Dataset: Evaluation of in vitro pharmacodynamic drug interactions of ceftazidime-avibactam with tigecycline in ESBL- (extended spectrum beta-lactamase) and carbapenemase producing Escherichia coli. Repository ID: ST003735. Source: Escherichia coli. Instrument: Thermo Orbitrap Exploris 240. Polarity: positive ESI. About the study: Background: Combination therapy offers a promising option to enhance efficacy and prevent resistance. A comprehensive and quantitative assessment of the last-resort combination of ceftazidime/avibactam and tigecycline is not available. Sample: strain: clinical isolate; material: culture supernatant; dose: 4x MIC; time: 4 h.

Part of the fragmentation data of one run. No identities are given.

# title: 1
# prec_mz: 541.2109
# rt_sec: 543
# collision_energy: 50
58.565/0.09
70.065/0.29
97.110/0.09
107.155/0.10
170.535/0.10
218.630/0.09
228.417/1.00
294.928/0.10
//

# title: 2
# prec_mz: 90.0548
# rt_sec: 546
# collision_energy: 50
44.049/1.00
90.055/0.05
//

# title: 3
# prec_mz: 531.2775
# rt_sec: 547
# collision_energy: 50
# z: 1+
70.065/1.00
187.237/0.20
214.236/0.17
519.066/0.21
//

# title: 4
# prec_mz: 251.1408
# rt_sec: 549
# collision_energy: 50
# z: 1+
51.031/0.37
84.081/0.42
120.081/0.58
136.075/1.00
165.055/0.61
//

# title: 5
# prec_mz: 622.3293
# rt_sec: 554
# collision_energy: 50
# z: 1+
70.065/0.14
140.896/0.13
228.372/0.25
228.421/1.00
228.477/0.14
//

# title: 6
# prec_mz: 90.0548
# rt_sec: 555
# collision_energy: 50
44.049/1.00
90.055/0.06
//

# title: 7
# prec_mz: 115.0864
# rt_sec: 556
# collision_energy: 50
48.090/0.02
51.809/0.02
52.620/0.02
59.649/0.02
70.065/1.00
91.773/0.02
105.062/0.02
115.087/0.07
//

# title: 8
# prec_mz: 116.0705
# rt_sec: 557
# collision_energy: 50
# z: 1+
70.065/1.00
116.071/0.19
//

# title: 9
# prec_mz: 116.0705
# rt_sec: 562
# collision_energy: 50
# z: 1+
70.065/1.00
116.071/0.20
//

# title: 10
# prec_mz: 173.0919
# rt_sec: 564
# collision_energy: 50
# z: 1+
70.065/1.00
173.092/0.04
//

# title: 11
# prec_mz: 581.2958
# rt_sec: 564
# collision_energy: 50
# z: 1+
70.065/1.00
80.945/0.69
90.939/0.70
153.824/0.69
244.189/0.96
//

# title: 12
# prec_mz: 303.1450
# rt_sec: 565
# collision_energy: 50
51.928/0.05
70.065/0.10
83.061/0.08
95.061/0.07
103.055/0.05
110.071/1.00
120.081/0.36
156.077/0.64
212.119/0.05
219.003/0.04
265.853/0.04
//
